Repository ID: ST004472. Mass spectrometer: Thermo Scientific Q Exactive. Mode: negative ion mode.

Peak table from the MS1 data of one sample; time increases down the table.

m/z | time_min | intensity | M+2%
148.906 | 1.05 | 3.9e4 | -
254.939 | 1.07 | 4.4e4 | -
197.958 | 1.10 | 1.3e5 | -
258.975 | 1.10 | 1.1e5 | -
183.004 | 1.10 | 1.0e5 | -
276.978 | 1.10 | 6.8e4 | -
344.975 | 1.10 | 6.1e4 | 10
152.035 | 1.10 | 5.9e4 | -
148.906 | 1.10 | 5.6e4 | -
199.954 | 1.10 | 5.0e4 | -
242.961 | 1.10 | 3.9e4 | -
356.915 | 1.10 | 3.8e4 | 41
166.014 | 1.11 | 9.7e4 | -
241.001 | 1.11 | 9.4e4 | -
302.928 | 1.11 | 8.4e4 | -
229.009 | 1.11 | 8.2e4 | -
330.919 | 1.11 | 7.6e4 | 38
380.905 | 1.11 | 7.3e4 | -
301.932 | 1.11 | 4.4e4 | -
197.020 | 1.11 | 3.9e4 | -
329.152 | 1.20 | 7.8e4 | -
114.975 | 1.23 | 3.9e4 | -
312.908 | 1.32 | 7.8e4 | -
203.869 | 1.50 | 1.9e5 | -
114.975 | 1.50 | 4.5e4 | -
215.837 | 1.53 | 1.7e5 | -
205.867 | 1.57 | 1.6e5 | -
114.897 | 1.59 | 5.0e4 | -
217.836 | 1.60 | 7.6e4 | -
136.999 | 1.60 | 5.0e4 | -
272.883 | 1.63 | 4.3e4 | -
236.953 | 1.67 | 9.0e4 | -
114.975 | 1.68 | 5.3e4 | -
300.870 | 1.69 | 7.1e4 | -
356.171 | 1.70 | 1.1e5 | -
288.909 | 1.70 | 4.3e4 | -
148.906 | 1.71 | 1.4e5 | -
144.020 | 1.71 | 4.2e4 | -
378.945 | 1.71 | 3.8e4 | -
125.900 | 1.72 | 2.1e5 | -
118.005 | 1.72 | 8.1e4 | -
105.960 | 1.72 | 7.7e4 | -
137.010 | 1.72 | 4.7e4 | -
146.908 | 1.74 | 3.1e5 | -
165.019 | 1.74 | 1.5e5 | -
119.976 | 1.74 | 9.2e4 | -
137.986 | 1.74 | 9.1e4 | -
90.010 | 1.74 | 6.5e4 | -
93.009 | 1.74 | 6.1e4 | -
121.004 | 1.74 | 5.6e4 | -
95.952 | 1.74 | 4.6e4 | -
336.898 | 1.75 | 3.1e5 | 11
210.931 | 1.75 | 3.0e5 | -
250.981 | 1.75 | 1.8e5 | -
146.024 | 1.75 | 1.8e5 | -
80.917 | 1.75 | 1.5e5 | -
278.000 | 1.75 | 1.5e5 | -
118.030 | 1.75 | 1.4e5 | -
78.919 | 1.75 | 1.3e5 | -
286.912 | 1.75 | 1.2e5 | -
147.946 | 1.75 | 1.1e5 | -
232.924 | 1.75 | 1.1e5 | -
313.931 | 1.75 | 9.3e4 | -
335.902 | 1.75 | 8.0e4 | -
248.973 | 1.75 | 7.9e4 | -
360.935 | 1.75 | 7.8e4 | 14
209.934 | 1.75 | 7.7e4 | 35
174.954 | 1.75 | 7.0e4 | -
252.978 | 1.75 | 6.9e4 | -
254.882 | 1.75 | 6.3e4 | -
252.884 | 1.75 | 5.9e4 | -
197.994 | 1.75 | 5.8e4 | -
200.119 | 1.75 | 5.8e4 | -
257.015 | 1.75 | 5.6e4 | -
254.961 | 1.75 | 5.5e4 | -
105.046 | 1.75 | 5.5e4 | -
149.944 | 1.75 | 4.9e4 | -
155.947 | 1.75 | 4.7e4 | -
237.950 | 1.75 | 4.5e4 | -
178.984 | 1.75 | 4.5e4 | -
310.902 | 1.75 | 4.2e4 | -
414.875 | 1.75 | 4.2e4 | -
300.968 | 1.76 | 2.3e5 | -
276.931 | 1.76 | 2.2e5 | -
232.979 | 1.76 | 2.1e5 | -
258.921 | 1.76 | 2.1e5 | -
144.045 | 1.76 | 1.2e5 | -
173.957 | 1.76 | 1.2e5 | -
222.991 | 1.76 | 8.2e4 | -
221.030 | 1.76 | 7.0e4 | -
299.971 | 1.76 | 5.6e4 | -
275.935 | 1.76 | 5.6e4 | -
339.927 | 1.76 | 5.0e4 | -
340.924 | 1.76 | 5.0e4 | -
257.925 | 1.76 | 5.0e4 | -
156.944 | 1.76 | 3.9e4 | -
122.033 | 1.79 | 1.7e5 | -
109.040 | 1.80 | 5.1e4 | -
94.030 | 1.82 | 4.2e4 | -
130.087 | 1.83 | 4.1e5 | -
134.047 | 1.83 | 3.9e5 | -
111.020 | 1.83 | 8.9e4 | -
169.087 | 1.83 | 5.1e4 | -
167.065 | 1.83 | 3.9e4 | -
116.071 | 1.84 | 2.1e5 | -
156.991 | 1.84 | 5.7e4 | -
71.013 | 1.84 | 5.1e4 | -
143.071 | 1.85 | 7.8e4 | -
119.035 | 1.86 | 4.4e4 | -
666.059 | 1.92 | 1.2e5 | -
736.137 | 1.93 | 5.6e4 | -
298.943 | 1.97 | 2.5e5 | 5
489.277 | 1.99 | 2.5e5 | -
98.949 | 1.99 | 9.9e4 | -
473.282 | 2.03 | 1.8e5 | -
307.195 | 2.03 | 1.1e5 | -
218.979 | 2.05 | 8.9e4 | -
98.956 | 2.05 | 5.6e4 | -
250.145 | 2.06 | 1.7e5 | -
200.986 | 2.06 | 6.9e4 | -
332.174 | 2.06 | 5.7e4 | -
309.174 | 2.06 | 5.5e4 | -
351.221 | 2.06 | 5.4e4 | -
337.205 | 2.06 | 5.2e4 | -
353.215 | 2.06 | 5.0e4 | -
439.113 | 2.06 | 4.0e4 | -
499.149 | 2.07 | 2.3e5 | 10
417.210 | 2.07 | 9.7e4 | -
513.164 | 2.07 | 8.7e4 | -
547.282 | 2.07 | 7.5e4 | -
279.163 | 2.07 | 5.6e4 | -
323.190 | 2.07 | 3.9e4 | -
187.007 | 2.08 | 7.4e4 | -
215.997 | 2.08 | 5.5e4 | -
176.909 | 2.09 | 5.4e4 | -
172.991 | 2.10 | 2.1e5 | 5
158.987 | 2.10 | 5.4e4 | -
485.133 | 2.12 | 2.0e5 | -
167.836 | 2.12 | 1.5e5 | -
169.833 | 2.12 | 1.1e5 | -
471.118 | 2.12 | 8.3e4 | -
341.195 | 2.12 | 5.6e4 | -
323.168 | 2.13 | 4.6e4 | -
328.065 | 2.14 | 4.6e4 | -
309.153 | 2.14 | 3.8e4 | -
283.110 | 2.15 | 2.1e5 | -
307.158 | 2.16 | 6.7e4 | -
229.958 | 2.16 | 6.6e4 | -
156.012 | 2.17 | 4.9e4 | -
188.905 | 2.19 | 7.4e4 | -
213.964 | 2.20 | 4.2e4 | -
243.992 | 2.22 | 1.3e5 | -
239.013 | 2.22 | 7.6e4 | -
217.017 | 2.24 | 6.6e4 | -
126.859 | 2.25 | 4.5e4 | -
239.129 | 2.29 | 7.0e4 | -
224.803 | 2.30 | 6.4e4 | -
255.088 | 2.30 | 4.2e4 | -
126.953 | 2.33 | 1.2e5 | -
497.167 | 2.33 | 9.6e4 | -
249.078 | 2.33 | 4.2e4 | -
207.012 | 2.34 | 8.7e4 | -
241.072 | 2.34 | 5.5e4 | -
194.906 | 2.37 | 1.9e5 | -
181.017 | 2.37 | 6.5e4 | -
367.358 | 2.38 | 4.2e4 | -
126.950 | 2.38 | 4.1e4 | -
137.024 | 2.39 | 8.9e4 | -
82.954 | 2.40 | 3.8e5 | -
246.007 | 2.40 | 3.0e5 | -
84.951 | 2.40 | 1.4e5 | -
327.233 | 2.40 | 1.2e5 | -
91.022 | 2.40 | 6.6e4 | -
339.326 | 2.40 | 6.4e4 | -
134.894 | 2.41 | 6.7e4 | -
160.914 | 2.42 | 3.8e4 | -
91.022 | 2.43 | 3.2e5 | -
143.107 | 2.43 | 2.2e5 | -
169.833 | 2.43 | 1.3e5 | -
136.863 | 2.43 | 6.6e4 | -
329.248 | 2.43 | 4.2e4 | -
303.233 | 2.44 | 2.5e5 | -
167.836 | 2.44 | 1.6e5 | -
297.280 | 2.44 | 6.4e4 | -
171.832 | 2.44 | 5.5e4 | -
567.535 | 2.45 | 1.7e5 | -
101.024 | 2.45 | 1.3e5 | -
118.004 | 2.45 | 4.9e4 | -
329.269 | 2.45 | 4.8e4 | -
305.248 | 2.45 | 4.0e4 | -
379.252 | 2.46 | 2.8e5 | -
343.285 | 2.46 | 2.8e5 | -
120.016 | 2.46 | 8.0e4 | -
119.025 | 2.46 | 4.4e4 | -
72.009 | 2.46 | 4.3e4 | -
368.317 | 2.46 | 3.9e4 | -
539.503 | 2.47 | 3.7e5 | -
773.587 | 2.47 | 2.0e5 | -
250.019 | 2.47 | 1.0e5 | -
915.597 | 2.47 | 8.9e4 | -
